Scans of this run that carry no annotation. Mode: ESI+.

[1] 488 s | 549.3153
- ++++ (> 70 %): 179.0676
- +++ (30–70 %): 95.0821	102.0707	119.0887	133.0676	141.1158	151.0726	163.0705	199.1301	207.1794	243.0914	245.1028	265.1350	356.2204

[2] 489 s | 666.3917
- ++++ (> 70 %): 177.0878
- +++ (30–70 %): 327.2497	377.1937
- ++ (10–30 %): 101.0579	105.0314	111.0426	178.0907	365.1358	378.1964	505.2401	527.3525	528.3597
- + (≤ 10 %): 329.2638	649.3951

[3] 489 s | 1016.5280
- ++++ (> 70 %): 177.0889	799.3865
- +++ (30–70 %): 777.4018	999.5411
- ++ (10–30 %): 105.0311	111.0426	201.1095	255.1571	377.1946	545.2333	778.4077	800.3912	817.3943	1000.5428

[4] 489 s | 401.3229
- ++++ (> 70 %): 291.2623	399.2462
- +++ (30–70 %): 119.0843	129.0708	141.1597	160.0883
- ++ (10–30 %): 103.0532	107.0449	123.0767	171.1346	173.1039	193.1952	384.3188	399.3021

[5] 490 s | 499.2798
- ++++ (> 70 %): 465.3517
- +++ (30–70 %): 141.1108	177.0893	209.1149	466.3600
- ++ (10–30 %): 95.0831	105.0306	121.0996	149.0244	179.0927	267.2613	377.1802	467.3776	483.3718

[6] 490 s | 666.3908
- ++++ (> 70 %): 177.0887
- +++ (30–70 %): 327.2514	377.1933
- ++ (10–30 %): 105.0319	178.0905	328.2548	527.3674	537.2609	649.3922
- + (≤ 10 %): 106.0362	111.0428	129.0538	505.2355	528.3583

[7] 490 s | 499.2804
- ++++ (> 70 %): 177.0883	465.3538
- ++ (10–30 %): 105.0299	141.1123	178.0923	179.0943	241.1036	293.1715	442.8117	451.3389	466.3605	496.3683	497.2817	497.3699

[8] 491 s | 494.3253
- ++++ (> 70 %): 177.0897
- ++ (10–30 %): 105.0317	178.0923	283.2264
- + (≤ 10 %): 111.0428	129.0535	132.0985	239.1498	355.2215	355.2810	356.2874	395.2825	449.3852	477.3236

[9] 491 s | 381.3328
- ++++ (> 70 %): 141.1624
- +++ (30–70 %): 131.0826	145.1001	159.1138	223.1415
- ++ (10–30 %): 133.0962	142.1634	151.1465	160.1199	187.1439	228.1755	233.2275	241.1918	245.1269

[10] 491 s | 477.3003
- ++++ (> 70 %): 177.0887
- ++ (10–30 %): 105.0319	129.0513	178.0913	355.2811
- + (≤ 10 %): 88.9008	99.0364	113.0806	123.0414	201.1597	356.2832	357.2898	443.3408	474.4117

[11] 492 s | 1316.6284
- ++++ (> 70 %): 177.0893	377.1945
- ++ (10–30 %): 105.0314	201.1108	255.1567	378.1976	383.2035	401.2154
- + (≤ 10 %): 111.0417	123.0422	178.0927	183.1000	273.1664	577.2975

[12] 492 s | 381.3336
- ++++ (> 70 %): 141.1622
- +++ (30–70 %): 117.0670	145.0991	147.1164	223.1433
- ++ (10–30 %): 129.0644	142.1639	159.1142	187.1434	213.1639	224.1448	241.1955	247.2448	363.2906

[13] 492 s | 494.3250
- ++++ (> 70 %): 177.0886
- ++ (10–30 %): 105.0313	178.0931	477.3196
- + (≤ 10 %): 106.0333	111.0413	123.0436	125.0965	129.0510	130.1561	283.2271	284.2260	355.2803	451.3315

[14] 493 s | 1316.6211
- ++++ (> 70 %): 177.0888	377.1934
- ++ (10–30 %): 105.0326	111.0426	178.0930	183.0987	201.1077	255.1565	378.1983	401.2159	455.2599	577.2972	799.3830	945.4458

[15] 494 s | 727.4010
- ++++ (> 70 %): 365.1339
- ++ (10–30 %): 141.1626	223.1437	363.2990	366.1361
- + (≤ 10 %): 364.3031	367.1403

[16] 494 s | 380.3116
- ++++ (> 70 %): 141.1621
- +++ (30–70 %): 223.1423
- ++ (10–30 %): 99.1146	142.1637	363.3042
- + (≤ 10 %): 96.9992	149.0194	169.0680	229.1887	242.2024	251.0411	341.2373	364.3091	365.2989

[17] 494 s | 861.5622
- ++++ (> 70 %): 499.2998
- +++ (30–70 %): 500.3038
- ++ (10–30 %): 858.4644
- + (≤ 10 %): 177.0901	501.3111	693.4399	697.6177	857.4625	859.4692

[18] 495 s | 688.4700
- ++++ (> 70 %): 227.1254	397.2195	415.2292
- +++ (30–70 %): 483.3660	653.4598	654.4635	685.3884
- ++ (10–30 %): 125.0948	228.1292	398.2235	416.2331	484.3695	655.4619	686.3877

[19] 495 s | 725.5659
- ++++ (> 70 %): 365.1339
- ++ (10–30 %): 141.1622	223.1444	363.2994	366.1370
- + (≤ 10 %): 163.0737	224.1459	364.3050	367.1413	722.3148

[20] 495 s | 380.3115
- ++++ (> 70 %): 141.1627
- +++ (30–70 %): 223.1428
- ++ (10–30 %): 99.1144	142.1650	363.2989
- + (≤ 10 %): 127.0728	149.0899	150.0294	174.9845	177.0869	259.1732	275.2621	323.1355	361.2254

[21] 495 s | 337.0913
- ++++ (> 70 %): 298.3076
- ++ (10–30 %): 130.0749	157.1413	181.0857	247.1658	299.3073

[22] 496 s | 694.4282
- ++++ (> 70 %): 337.1035
- ++ (10–30 %): 105.0348	125.0935	149.0562	224.1303	227.1267	285.1963	333.1545	335.1498	335.2153	365.1334	610.0507	678.4833	692.4893

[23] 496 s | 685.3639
- ++++ (> 70 %): 177.0878	321.1109	397.2211	415.2252
- +++ (30–70 %): 227.1251	483.3593	683.3719
- ++ (10–30 %): 105.0317	125.0934	178.0997	325.1917	325.2763	416.2372	653.4646

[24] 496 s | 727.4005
- ++++ (> 70 %): 365.1333
- ++ (10–30 %): 141.1624	223.1433	363.3010	366.1366
- + (≤ 10 %): 337.1010	364.3019	367.1398

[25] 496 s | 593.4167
- ++++ (> 70 %): 133.0829	233.0756	591.3795
- +++ (30–70 %): 117.0889	177.0872	417.2082	421.2341	584.9258	585.0043	585.4243	585.9345	587.4014	590.4272	591.4545

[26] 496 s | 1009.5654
- ++++ (> 70 %): 129.0581	295.2315	469.2354	583.2629	777.4695	883.4686
- +++ (30–70 %): 139.1075	495.2780	669.3478	709.4224	710.4212	884.4858	1005.6595	1006.6623

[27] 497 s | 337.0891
- ++++ (> 70 %): 298.3070
- ++ (10–30 %): 299.3216
- + (≤ 10 %): 98.9811	302.3556	309.3130	321.3191	335.1845

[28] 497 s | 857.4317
- ++++ (> 70 %): 177.0889
- +++ (30–70 %): 105.0307	377.1916	423.1972	499.3022	545.2355	745.3385	746.3427	853.5071
- ++ (10–30 %): 178.0946	201.1087	313.2342	314.2357	599.2845

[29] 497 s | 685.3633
- ++++ (> 70 %): 105.0318	177.0869
- +++ (30–70 %): 178.0919	378.1930	379.2016	545.2332
- ++ (10–30 %): 111.0413	123.0431	201.1115	341.2632	377.1938	423.1913	682.4379	683.3853

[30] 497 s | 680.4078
- ++++ (> 70 %): 177.0892
- +++ (30–70 %): 341.2660	377.1938
- ++ (10–30 %): 105.0323	178.0922	337.1020	342.2706	365.1336	541.3726	663.4084
- + (≤ 10 %): 201.1090	378.1945	542.3726	664.4095

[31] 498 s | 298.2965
- ++++ (> 70 %): 177.0887	178.0936
- +++ (30–70 %): 106.0373	154.1327	210.9999	257.2507	278.2222	283.0582	296.2948

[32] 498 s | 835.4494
- ++++ (> 70 %): 177.0892
- +++ (30–70 %): 313.2339	377.1937	513.3401	577.2975
- ++ (10–30 %): 105.0327	129.0521	178.0941	201.1092	314.2390	378.1954	401.2163	514.3447	713.4446

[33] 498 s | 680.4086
- ++++ (> 70 %): 177.0895
- +++ (30–70 %): 341.2659	377.1932
- ++ (10–30 %): 105.0318	342.2695	365.1332	541.3712	663.4070
- + (≤ 10 %): 111.0420	178.0915	201.1104	337.1015	378.1962	664.4111

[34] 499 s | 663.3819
- ++++ (> 70 %): 177.0891	341.2673	377.1943
- ++ (10–30 %): 105.0321	111.0416	178.0923	342.2709	378.1958	541.3708
- + (≤ 10 %): 129.0539	201.1122	505.2394	542.3749	625.4551

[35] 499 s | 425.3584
- ++++ (> 70 %): 385.2814
- ++ (10–30 %): 119.0821	135.1148	163.1477	177.1612	189.1608	205.1948	217.1922	243.2094	269.2267	329.2814	386.2856	407.3591	423.1935

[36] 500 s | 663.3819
- ++++ (> 70 %): 177.0886	341.2665
- +++ (30–70 %): 377.1934
- ++ (10–30 %): 105.0316	111.0433	342.2701	378.1973	541.3713
- + (≤ 10 %): 101.0581	123.0413	129.0551	178.0926	387.2318	542.3724

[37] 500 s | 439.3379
- ++++ (> 70 %): 149.0953	155.0438
- +++ (30–70 %): 107.0819	121.0994	133.0956	135.1128	137.0384	137.0896	141.1628	157.0524	173.1299	218.1609	326.2592	399.2955

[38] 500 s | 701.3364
- ++++ (> 70 %): 337.1019
- ++ (10–30 %): 109.0993	177.0888	338.1050	378.1913	698.4180
- + (≤ 10 %): 162.0462	217.0113	217.1314	227.1242	282.7169	296.1885	682.3651	697.9924

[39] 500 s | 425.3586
- ++++ (> 70 %): 385.2809
- ++ (10–30 %): 271.2416	386.2862	423.1990
- + (≤ 10 %): 109.0984	123.1097	145.0959	175.0125	177.1674	189.1679	245.2253	273.2535	329.2802	409.3434

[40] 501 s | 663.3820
- ++++ (> 70 %): 177.0893	341.2662
- +++ (30–70 %): 377.1938
- ++ (10–30 %): 105.0322	342.2688	378.1955
- + (≤ 10 %): 111.0418	129.0527	178.0926	201.1101	369.2221	541.3715	542.3763	625.4652

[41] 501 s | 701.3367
- ++++ (> 70 %): 337.1039
- +++ (30–70 %): 177.0878	338.1038
- ++ (10–30 %): 115.0730	135.0788	147.0746	175.1159	199.1373	273.1715	377.1935	378.1871	458.9033	698.4231	699.5325

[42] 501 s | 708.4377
- ++++ (> 70 %): 365.1348
- +++ (30–70 %): 177.0845
- ++ (10–30 %): 105.0308	215.1469	227.1228	337.1087	341.2590	366.1333	377.1986	706.4913
- + (≤ 10 %): 106.0332	437.2314	689.5268	704.3916

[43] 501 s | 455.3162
- ++++ (> 70 %): 153.0499	171.0639
- +++ (30–70 %): 154.0526	283.1876
- ++ (10–30 %): 133.1012	169.1920	181.0829	231.1703	258.2458	259.1667	263.2281	317.1898	361.3335	385.2770

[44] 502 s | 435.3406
- ++++ (> 70 %): 155.0439	295.2004
- +++ (30–70 %): 137.0340	141.1623	277.1929
- ++ (10–30 %): 223.1424	231.2290
- + (≤ 10 %): 138.0364	187.0710	296.2079	345.2817	391.3367	418.3526	432.2281

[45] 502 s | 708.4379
- ++++ (> 70 %): 365.1326
- +++ (30–70 %): 366.1367
- ++ (10–30 %): 705.3690
- + (≤ 10 %): 111.0769	133.0577	177.0925	242.0075	337.0995	341.2671	367.1427	369.2653	377.1816	663.4077	706.4667

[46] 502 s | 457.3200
- ++++ (> 70 %): 109.1139	115.0532	171.0696	202.1252	237.1607	385.2784	415.2830	455.1884	455.3258
- +++ (30–70 %): 105.0325	175.0073	227.1196	363.2043	397.1107

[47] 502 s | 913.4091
- ++++ (> 70 %): 599.2781
- +++ (30–70 %): 177.0881	178.0918	578.3190	600.2857	617.2950
- ++ (10–30 %): 201.1116	255.1560	295.1508	365.1300	405.1877	483.3628	495.2438	892.4764

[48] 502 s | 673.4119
- ++++ (> 70 %): 273.1643	313.1597	393.1252
- +++ (30–70 %): 111.0407	120.9631	153.0296	175.0116	193.0200	295.1541	297.0977	411.3444	533.2822	568.4080	671.5243

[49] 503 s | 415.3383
- ++++ (> 70 %): 379.3272	401.2151
- +++ (30–70 %): 117.0716	129.0679	175.1108	177.0876	178.0951	274.1681	323.2892	384.3733	397.3366	412.3653	413.1941	413.2740

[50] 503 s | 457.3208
- ++++ (> 70 %): 125.0564	171.0644	172.0614	227.1106	385.2771	455.3889
- +++ (30–70 %): 149.1409	153.0529	171.1346	175.0152	279.1980	315.1690	337.3172	455.1926

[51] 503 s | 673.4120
- ++++ (> 70 %): 273.1647	313.1617
- +++ (30–70 %): 111.0428	314.1653	393.1288	670.5103
- ++ (10–30 %): 107.0861	139.0356	179.1086	189.1024	211.1299	223.1343	341.1933	381.2193

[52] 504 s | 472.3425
- ++++ (> 70 %): 171.0633
- +++ (30–70 %): 153.0527
- ++ (10–30 %): 283.1875
- + (≤ 10 %): 107.0472	125.0581	135.0420	154.0548	172.0657	284.1895	395.3109

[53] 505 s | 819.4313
- ++++ (> 70 %): 477.3173
- +++ (30–70 %): 365.1322	478.3171
- ++ (10–30 %): 125.0620	171.0633	366.1366	442.3014	479.3236	654.6035	655.6035	817.3968	817.5046
- + (≤ 10 %): 107.0502	447.3470

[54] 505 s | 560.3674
- ++++ (> 70 %): 257.0996	558.3676
- +++ (30–70 %): 197.0722	251.1229	255.1465	256.1402	323.2913	325.2976	369.2273	507.9964
- ++ (10–30 %): 108.0759	121.0615	145.0969	370.2271

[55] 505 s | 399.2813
- ++++ (> 70 %): 245.1229
- +++ (30–70 %): 129.0520	383.0887	383.2482	396.3690
- ++ (10–30 %): 93.0669	112.9876	135.1112	201.1072	257.1288	273.1583	333.1871	351.2813	396.4335

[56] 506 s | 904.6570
- ++++ (> 70 %): 560.3911
- +++ (30–70 %): 388.2448	474.3486	477.3111	561.3882
- ++ (10–30 %): 124.0314	236.1253	323.1425	424.2056	448.3260	449.2538	513.3187	562.3972	563.3461

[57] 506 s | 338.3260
- ++++ (> 70 %): 321.3140
- +++ (30–70 %): 111.1129	125.1304	128.1016	223.2012	303.2994
- ++ (10–30 %): 109.1007	137.1306	163.1457	181.1526	212.2042	240.2326	254.2461	322.3287

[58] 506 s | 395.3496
- ++++ (> 70 %): 393.2964
- ++ (10–30 %): 95.0853	105.0684	117.0674	131.0839	133.0979	141.1604	145.0988	149.0202	159.1140	195.1226	213.1584	275.2688	289.2832

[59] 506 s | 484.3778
- ++++ (> 70 %): 211.1310
- ++ (10–30 %): 175.1094	185.0319	193.1199	212.1345	213.0281	231.0385
- + (≤ 10 %): 129.0514	133.0986	139.1106	147.1120	151.1116	154.0562	343.1653

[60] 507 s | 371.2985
- ++++ (> 70 %): 129.0527
- +++ (30–70 %): 147.0619
- ++ (10–30 %): 101.0579	111.0413
- + (≤ 10 %): 99.0424	102.0647	112.0471	131.0541	215.1762	241.1742	259.1891	261.0555	325.1150	369.2999

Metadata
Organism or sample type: Homo sapiens
Instrument: maXis
Material: skin swab
Data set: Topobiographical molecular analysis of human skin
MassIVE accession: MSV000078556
